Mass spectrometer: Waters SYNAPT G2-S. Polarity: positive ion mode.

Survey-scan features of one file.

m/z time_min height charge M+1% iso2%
629.6622 2.75 1.1e3 2 81 -
347.1666 2.75 8.7e2 - - -
240.0079 2.75 7.6e2 - - -
205.0827 2.75 4.9e2 - - -
116.9757 2.75 4.6e2 - - -
199.1804 2.75 4.6e2 - - -
181.0530 2.75 3.3e2 - - -
261.1298 2.75 2.9e2 - - -
585.7113 2.81 2.0e3 - - -
563.2307 2.81 1.5e3 2 63 -
591.1920 2.81 1.0e3 2 58 -
273.1303 2.81 8.4e2 - - -
586.2154 2.81 6.6e2 - - -
365.1059 2.81 5.7e2 - - -
377.2139 2.89 2.8e3 - - -
585.2126 2.89 2.7e3 2 45 -
582.2037 2.89 2.4e3 2 41 -
622.1818 2.89 2.3e3 2 60 -
589.6860 2.89 2.0e3 2 90 -
140.9943 2.89 7.8e2 - - -
209.9423 2.89 6.2e2 - - -
641.1546 2.89 5.1e2 - - -
192.9316 2.89 3.2e2 - - -
266.9157 2.95 4.6e2 - - -
143.9805 3.08 4.1e2 - - -
821.3560 3.08 4.0e2 - - -
679.3421 3.14 9.7e2 - - -
301.0740 3.14 4.8e2 - - -
217.8597 3.14 3.3e2 - - -
217.8847 3.14 2.8e2 - - -
626.2981 3.22 7.7e2 2 70 -
647.8362 3.22 6.5e2 - - -
114.9646 3.22 4.9e2 - - -
347.2037 3.28 2.7e3 - - -
120.0807 3.28 1.3e3 - - -
308.0906 3.28 9.5e2 - - -
270.9072 3.28 6.6e2 - - -
150.9141 3.28 4.9e2 - - -
131.9504 3.36 8.0e2 - - -
102.0131 3.36 7.6e2 - - -
361.1823 3.36 5.9e2 - - -
195.9324 3.36 3.8e2 - - -
465.2671 3.42 6.9e2 - - -
116.9739 3.42 5.5e2 - - -
299.1454 3.47 1.0e3 - - -
194.1188 3.47 9.7e2 - - -
125.9863 3.47 9.6e2 - - -
166.0884 3.47 6.2e2 - - -
242.8880 3.47 3.5e2 - - -
269.9087 3.55 7.9e2 - - -
225.9123 3.55 3.4e2 - - -
156.0421 3.55 3.4e2 - - -
287.1453 3.55 3.4e2 - - -
101.9581 3.55 3.4e2 - - -
185.9272 3.55 3.4e2 - - -
255.8788 3.55 1.8e2 - - -
229.1407 3.61 3.2e3 1 18 -
391.2286 3.61 1.9e3 - - -
209.9254 3.61 6.6e2 - - -
291.8670 3.61 3.3e2 - - -
104.9544 3.61 2.8e2 - - -
243.1188 3.69 1.0e3 - - -
775.7390 3.69 4.9e2 - - -
288.9206 3.69 3.5e2 - - -
215.9780 3.69 3.3e2 - - -
110.0087 3.69 3.0e2 - - -
114.9711 3.75 1.3e3 - - -
213.8890 3.75 5.5e2 - - -
509.2903 3.75 5.2e2 - - -
246.8934 3.75 3.7e2 - - -
357.8410 3.75 3.7e2 - - -
177.9011 3.75 3.6e2 - - -
582.1768 3.75 3.5e2 - - -
173.9317 3.75 2.6e2 - - -
152.9231 3.75 2.5e2 - - -
195.9296 3.75 2.1e2 - - -
286.9216 3.83 9.6e2 - - -
405.2082 3.83 8.5e2 - - -
664.9190 3.83 6.7e2 - - -
227.1269 3.83 6.2e2 - - -
201.8871 3.83 4.0e2 - - -
258.8854 3.83 2.8e2 - - -
250.9540 3.83 2.8e2 - - -
182.9621 3.83 2.7e2 - - -
308.8669 3.83 2.3e2 - - -
286.9190 3.89 8.6e2 - - -
317.1928 3.89 7.6e2 - - -
214.9176 3.89 7.1e2 - - -
771.2827 3.89 4.6e2 - - -
179.9904 3.89 3.6e2 - - -
768.3603 3.94 1.4e3 2 69 -
156.8900 3.94 1.3e3 - - -
237.9345 3.94 5.0e2 - - -
185.1159 3.94 3.8e2 - - -
313.8811 3.94 1.6e2 - - -
192.9485 4.02 1.4e3 - - -
435.2547 4.02 1.1e3 - - -
137.9639 4.02 5.0e2 - - -
307.8615 4.02 4.0e2 - - -
201.0727 4.02 3.1e2 - - -
